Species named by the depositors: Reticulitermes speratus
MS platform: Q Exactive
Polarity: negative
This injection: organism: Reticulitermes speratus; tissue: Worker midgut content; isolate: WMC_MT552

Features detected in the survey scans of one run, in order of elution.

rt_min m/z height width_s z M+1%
14.90 409.956 1.4e4 21 - -
14.90 342.007 1.4e4 21 - -
14.96 566.772 2.0e4 35 - -
14.96 592.836 1.6e4 64 - -
14.96 380.865 1.5e4 19 - -
14.96 338.875 1.4e4 12 - -
14.99 233.931 3.4e4 67 - -
14.99 256.937 1.7e4 101 - -
14.99 441.147 1.5e4 14 - -
14.99 339.838 1.4e4 18 - -
14.99 657.257 1.4e4 17 - -
15.02 366.905 2.4e4 24 - -
15.02 447.865 1.7e4 19 - -
15.02 342.825 1.6e4 41 - -
15.02 377.937 1.4e4 31 - -
15.05 489.278 3.5e4 10 - -
15.05 546.281 2.3e4 14 - -
15.05 490.808 2.1e4 263 - -
15.05 703.261 1.5e4 10 - -
15.05 230.986 1.4e4 39 - -
15.05 298.914 1.4e4 25 - -
15.08 475.849 2.4e4 21 - -
15.08 530.866 1.7e4 24 - -
15.08 243.947 1.4e4 31 - -
15.11 326.852 1.9e4 35 - -
15.11 660.707 1.9e4 25 - -
15.11 408.844 1.9e4 26 - -
15.11 546.839 1.9e4 82 - -
15.11 493.820 1.8e4 25 - -
15.11 418.845 1.5e4 41 - -
15.11 369.922 1.5e4 58 - -
15.11 237.000 1.4e4 30 - -
15.13 386.841 1.9e4 19 - -
15.13 251.982 1.7e4 14 - -
15.13 430.885 1.6e4 26 - -
15.16 536.805 2.2e4 124 - -
15.16 340.836 2.0e4 51 - -
15.16 451.844 1.5e4 66 - -
15.16 636.247 1.5e4 9 - -
15.16 257.913 1.5e4 49 - -
15.16 431.879 1.4e4 22 - -
15.19 476.831 2.0e4 44 - -
15.19 300.962 1.9e4 17 - -
15.19 240.903 1.8e4 12 - -
15.19 363.904 1.4e4 48 - -
15.22 501.859 2.7e4 20 - -
15.22 381.859 2.0e4 83 - -
15.22 476.848 1.8e4 52 - -
15.22 357.061 1.8e4 42 - -
15.22 252.916 1.5e4 34 - -
15.25 556.795 2.3e4 19 - -
15.25 465.820 2.0e4 65 - -
15.25 378.845 1.9e4 34 - -
15.25 431.892 1.4e4 29 - -
15.25 300.049 1.4e4 13 - -
15.27 388.842 1.8e4 60 - -
15.30 379.137 1.8e4 21 - -
15.33 440.792 2.1e4 133 - -
15.33 408.895 1.8e4 49 - -
15.33 630.377 1.5e4 12 - -
15.36 391.873 1.7e4 28 - -
15.36 309.921 1.7e4 135 - -
15.39 446.905 2.1e4 81 - -
15.39 488.878 1.9e4 30 - -
15.39 348.940 1.5e4 41 - -
15.42 382.885 1.4e4 15 - -
15.42 589.764 1.4e4 17 - -
15.44 410.812 1.4e4 42 - -
15.47 539.418 3.4e4 10 - -
15.47 586.818 1.8e4 25 - -
15.47 539.823 1.7e4 22 - -
15.47 259.934 1.6e4 26 - -
15.47 547.154 1.4e4 9 - -
15.50 377.938 1.7e4 15 - -
15.50 330.886 1.4e4 122 - -
15.53 414.912 1.9e4 111 - -
15.53 472.905 1.5e4 33 - -
15.55 315.050 1.7e4 52 - -
15.58 233.947 3.7e4 36 - -
15.58 467.819 1.5e4 18 - -
15.61 230.986 1.7e4 58 - -
15.64 306.946 1.4e4 11 - -
15.64 630.378 1.4e4 15 - -
15.67 392.869 2.5e4 268 - -
15.67 414.877 2.0e4 58 - -
15.67 320.907 1.5e4 39 - -
15.67 337.952 1.5e4 76 - -
15.67 398.886 1.4e4 22 - -
15.70 434.872 2.3e4 23 - -
15.70 601.794 1.5e4 67 - -
15.70 495.844 1.4e4 12 - -
15.72 585.820 1.8e4 66 - -
15.72 494.822 1.8e4 41 - -
15.72 542.822 1.7e4 30 - -
15.75 366.911 3.3e4 75 - -
15.78 571.433 3.3e4 8 - -
15.78 453.858 2.0e4 66 - -
15.78 302.943 1.7e4 110 - -
15.78 405.850 1.5e4 11 - -
15.78 257.993 1.5e4 45 - -
15.78 221.988 1.4e4 38 - -
15.80 469.830 2.2e4 17 - -
15.80 268.972 1.7e4 18 - -
15.80 586.819 1.5e4 26 - -
15.80 405.864 1.5e4 13 - -
15.83 488.808 2.9e4 11 - -
15.83 498.784 1.9e4 78 - -
15.83 382.885 1.7e4 24 - -
15.83 340.836 1.6e4 43 - -
15.86 660.709 2.0e4 57 - -
15.86 300.962 1.8e4 83 - -
15.86 455.821 1.7e4 21 - -
15.86 476.848 1.5e4 27 - -
15.86 322.988 1.5e4 21 - -
15.88 236.929 2.0e4 37 - -
15.88 566.772 1.9e4 109 - -
15.91 459.805 1.7e4 85 - -
15.91 384.862 1.7e4 28 - -
15.91 284.950 1.4e4 13 - -
15.93 453.821 3.0e4 45 - -
15.93 346.924 1.8e4 115 - -
15.93 327.887 1.7e4 28 - -
15.96 533.806 2.3e4 256 - -
15.96 492.856 1.8e4 60 - -
15.96 440.841 1.5e4 13 - -
15.99 421.842 1.8e4 37 - -
15.99 342.825 1.7e4 91 - -
15.99 487.810 1.6e4 15 - -
15.99 294.885 1.5e4 56 - -
15.99 339.838 1.4e4 40 - -
15.99 294.954 1.4e4 107 - -
15.99 488.878 1.4e4 23 - -
16.02 519.831 1.7e4 24 - -
16.02 338.916 1.6e4 91 - -
16.02 535.806 1.5e4 30 - -
16.02 505.834 1.4e4 11 - -
16.04 573.789 2.0e4 96 - -
16.04 473.838 2.0e4 44 - -
16.04 380.900 1.7e4 71 - -
16.04 530.866 1.7e4 28 - -
16.04 523.849 1.5e4 23 - -
16.07 297.827 1.9e4 96 - -
16.07 430.885 1.6e4 30 - -
16.10 476.830 1.9e4 44 - -
16.10 511.817 1.6e4 10 - -
16.12 257.913 1.4e4 19 - -
16.15 489.828 2.7e4 41 - -
16.15 457.119 1.5e4 37 - -
16.18 471.380 1.7e4 8 - -
16.21 323.028 1.8e4 93 - -
16.21 493.820 1.8e4 15 - -
16.21 572.790 1.8e4 65 - -
16.21 387.893 1.5e4 54 - -
16.23 318.891 1.5e4 114 - -
16.23 452.846 1.4e4 40 - -
16.26 703.262 1.8e4 70 - -
16.26 312.856 1.4e4 23 - -
16.29 546.839 1.8e4 57 - -
16.29 300.902 1.7e4 33 - -
16.29 308.907 1.6e4 72 - -
16.29 411.839 1.5e4 8 - -
16.29 592.836 1.5e4 29 - -
16.29 434.893 1.4e4 18 - -
16.32 414.877 1.8e4 10 - -
16.32 388.842 1.5e4 66 - -
16.32 226.961 1.4e4 84 - -
16.35 334.951 1.9e4 179 - -
16.35 343.124 1.6e4 91 - -
16.35 586.819 1.5e4 24 - -
16.37 271.228 2.8e4 14 - -
16.37 349.944 2.0e4 105 - -
16.39 453.858 1.9e4 56 - -
16.39 402.938 1.6e4 32 - -
16.39 374.896 1.5e4 60 - -
16.39 341.880 1.5e4 39 - -
16.39 602.794 1.4e4 13 - -
16.39 320.908 1.4e4 14 - -
16.41 416.880 1.4e4 47 - -
16.45 450.358 1.8e4 9 - -
16.45 426.838 1.7e4 88 - -
16.45 370.931 1.4e4 33 - -
16.45 296.948 1.4e4 55 - -
16.48 483.380 2.4e4 11 - -
16.48 306.919 1.6e4 33 - -
16.50 322.988 1.4e4 35 - -
16.53 306.909 1.8e4 131 - -
16.53 698.911 1.6e4 27 - -
16.56 344.979 1.7e4 49 - -
16.56 480.170 1.4e4 12 - -
16.59 404.918 2.2e4 33 - -
16.59 357.061 1.7e4 51 - -
16.59 409.956 1.7e4 158 - -
16.62 377.938 1.5e4 15 - -
16.64 262.912 3.4e4 13 - -
16.64 414.912 1.8e4 12 - -
16.64 362.865 1.5e4 20 - -
16.67 585.820 1.9e4 14 - -
16.67 340.907 1.8e4 57 - -
16.69 348.870 1.5e4 108 - -
16.69 257.993 1.4e4 48 - -
16.72 460.858 2.0e4 23 - -
16.72 315.050 1.9e4 43 - -
16.72 473.838 1.8e4 18 - -
16.74 556.795 2.1e4 31 - -
16.74 371.850 1.6e4 21 - -
16.74 463.852 1.4e4 14 - -
16.77 358.921 3.2e4 22 - -
16.77 488.879 1.8e4 55 - -
16.77 381.859 1.5e4 15 - -
16.80 425.863 1.5e4 46 - -
16.82 354.957 2.0e4 68 - -
16.82 494.823 1.8e4 62 - -
16.82 400.909 1.5e4 25 - -
16.86 521.214 2.5e4 61 - -
16.86 380.900 2.0e4 66 - -
16.86 660.709 1.6e4 41 - -
16.93 604.792 1.5e4 15 - -
16.95 236.929 2.5e4 31 - -
16.95 601.794 2.0e4 40 - -
16.95 698.911 1.8e4 8 - -
16.97 426.908 2.3e4 96 - -
16.97 434.893 2.0e4 54 - -
16.97 349.944 1.7e4 25 - -
16.97 353.856 1.4e4 38 - -
17.00 404.847 3.2e4 19 - -
17.00 379.877 2.0e4 60 - -
17.00 410.327 1.8e4 8 - -
17.00 536.805 1.7e4 130 - -
17.03 378.908 1.9e4 48 - -
17.03 476.848 1.6e4 55 - -
17.06 430.885 2.0e4 53 - -
17.06 521.213 1.5e4 9 - -
17.06 267.848 1.5e4 114 - -
17.06 337.952 1.5e4 19 - -
17.08 414.877 1.4e4 26 - -
17.11 241.946 1.9e4 32 - -
17.11 498.784 1.5e4 21 - -
17.11 547.154 1.5e4 9 - -
17.11 292.958 1.4e4 32 - -
17.15 487.367 3.1e4 11 - -
17.15 296.997 2.0e4 97 - -
17.15 408.860 1.8e4 31 - -
17.15 382.885 1.7e4 14 - -
17.18 514.385 3.2e4 9 - -
17.18 523.774 2.0e4 93 - -
17.21 546.839 1.8e4 40 - -
17.21 366.887 1.6e4 10 - -
17.21 342.007 1.5e4 35 - -
17.21 520.832 1.4e4 14 - -
17.21 465.820 1.4e4 18 - -
17.24 505.834 2.1e4 16 - -
17.24 752.472 1.9e4 42 - -
17.24 452.846 1.7e4 71 - -
17.24 298.964 1.6e4 56 - -
17.24 243.880 1.6e4 104 - -
17.27 232.931 2.4e4 31 - -
17.27 721.449 2.2e4 43 - -
17.30 586.819 1.8e4 37 - -
17.30 316.875 1.8e4 126 - -
17.30 340.836 1.4e4 12 - -
17.32 405.849 1.5e4 10 - -
17.32 442.833 1.4e4 21 - -
17.35 461.806 1.5e4 10 - -
17.35 488.879 1.4e4 8 - -
17.38 455.786 1.9e4 45 - -
17.38 602.792 1.6e4 14 - -
17.40 350.913 2.0e4 30 - -
17.40 343.893 2.0e4 23 - -
17.40 453.858 1.9e4 21 - -
17.40 306.946 1.4e4 18 - -
17.43 300.902 1.6e4 20 - -
17.43 234.912 1.6e4 46 - -
17.43 410.812 1.6e4 24 - -
17.46 530.866 1.8e4 74 - -
17.46 257.913 1.5e4 227 - -
17.46 425.863 1.4e4 34 - -
17.49 495.844 2.5e4 18 - -
17.49 575.788 1.8e4 40 - -
17.49 443.865 1.5e4 57 - -
17.51 469.865 2.1e4 38 - -
17.51 608.810 2.0e4 71 - -
17.51 426.838 1.8e4 57 - -
17.51 241.882 1.4e4 91 - -
17.55 434.872 2.1e4 72 - -
17.55 485.839 1.8e4 11 - -
17.55 422.822 1.6e4 27 - -
17.55 341.880 1.6e4 38 - -
17.55 357.061 1.4e4 13 - -
17.55 351.868 1.4e4 15 - -
17.57 573.789 1.9e4 67 - -
17.57 572.790 1.9e4 44 - -
17.57 592.836 1.6e4 39 - -
17.60 366.905 3.0e4 60 - -
17.60 460.857 1.7e4 25 - -
17.60 412.852 1.7e4 36 - -
17.60 374.896 1.4e4 16 - -
17.60 221.988 1.4e4 94 - -
17.62 274.890 1.6e4 264 - -
17.62 703.262 1.4e4 71 - -
17.65 305.918 1.8e4 64 - -
17.65 489.283 1.8e4 12 - -
17.65 442.882 1.5e4 29 - -
17.65 290.934 1.4e4 8 - -
17.67 421.842 2.1e4 88 - -
17.67 455.787 1.4e4 37 - -
17.67 439.815 1.4e4 22 - -
17.67 484.834 1.4e4 12 - -
17.71 226.961 1.8e4 34 - -
17.71 377.938 1.5e4 20 - -
17.74 660.709 1.5e4 14 - -
17.77 277.877 1.6e4 24 - -
17.81 366.911 2.0e4 44 - -
17.81 476.831 1.7e4 32 - -
17.81 511.819 1.5e4 15 - -
17.83 387.893 1.8e4 78 - -
17.83 480.990 1.8e4 129 - -
17.83 547.154 1.7e4 28 - -
17.83 296.948 1.6e4 19 - -
17.83 280.908 1.4e4 101 - -
17.83 292.958 1.4e4 18 - -
17.86 465.820 2.1e4 11 - -
17.86 297.153 1.7e4 216 - -
17.86 495.844 1.6e4 20 - -
17.86 244.985 1.5e4 30 - -
17.86 340.855 1.5e4 20 - -
17.86 361.971 1.4e4 24 - -
17.90 487.810 1.6e4 30 - -
17.90 369.922 1.6e4 22 - -
17.92 434.894 1.8e4 15 - -
17.92 468.818 1.7e4 54 - -
17.92 488.879 1.6e4 24 - -
17.92 353.855 1.5e4 13 - -
17.92 378.845 1.4e4 54 - -
17.95 348.895 2.0e4 16 - -
17.95 698.911 1.8e4 11 - -
17.95 440.792 1.5e4 40 - -
17.95 700.380 1.4e4 9 - -
17.99 521.213 2.3e4 167 - -
17.99 601.794 1.8e4 32 - -
17.99 459.805 1.7e4 186 - -
17.99 340.907 1.5e4 51 - -
17.99 377.938 1.4e4 39 - -
18.02 665.423 1.6e4 40 - -
18.07 568.361 2.0e4 14 - -
18.07 453.857 1.7e4 45 - -
18.07 491.825 1.6e4 26 - -
18.07 337.952 1.6e4 65 - -
18.07 447.866 1.4e4 26 - -
18.10 520.833 1.5e4 13 - -
18.14 348.859 3.8e4 9 - -
18.14 366.905 2.5e4 21 - -
18.14 363.876 2.4e4 40 - -
18.14 379.866 2.2e4 15 - -
18.14 348.870 2.0e4 62 - -
18.14 386.895 1.6e4 44 - -
18.17 479.310 2.0e4 8 - -
18.17 438.919 1.6e4 13 - -
18.17 323.910 1.5e4 67 - -
18.19 633.397 3.4e4 46 - -
18.19 521.844 2.0e4 19 - -
18.22 533.807 2.6e4 122 - -
18.22 523.849 1.6e4 25 - -
18.24 424.868 2.5e4 37 - -
18.24 521.774 2.2e4 37 - -
18.24 446.832 1.9e4 30 - -
18.24 332.870 1.7e4 39 - -
18.24 414.877 1.6e4 60 - -
18.24 420.892 1.4e4 33 - -
18.24 589.762 1.4e4 17 - -
18.27 316.896 1.5e4 45 - -
18.27 504.853 1.4e4 19 - -
18.29 400.909 1.5e4 30 - -
18.29 430.885 1.5e4 72 - -
18.32 340.854 1.9e4 18 - -
18.32 526.849 1.6e4 23 - -
18.32 351.868 1.5e4 31 - -
18.32 535.805 1.4e4 35 - -
18.32 432.821 1.4e4 17 - -
18.32 294.954 1.4e4 56 - -
18.32 370.931 1.4e4 46 - -
18.32 343.045 1.4e4 99 - -
18.35 520.777 2.2e4 84 - -
18.35 473.838 2.2e4 18 - -
18.35 451.844 1.7e4 31 - -
18.35 264.883 1.7e4 56 - -
18.39 469.780 3.1e4 30 - -
18.39 550.799 3.0e4 14 - -
18.39 438.359 2.9e4 11 - -
18.39 660.710 2.5e4 15 - -
18.39 342.824 2.4e4 11 - -
18.39 353.856 2.1e4 13 - -
18.39 445.832 2.1e4 88 - -
18.39 418.845 1.9e4 15 - -
18.39 342.007 1.8e4 58 - -
18.39 336.880 1.7e4 62 - -
18.39 566.772 1.6e4 52 - -
18.39 421.842 1.4e4 22 - -
18.42 475.810 1.8e4 28 - -
18.42 511.818 1.6e4 38 - -
18.44 485.839 1.7e4 45 - -
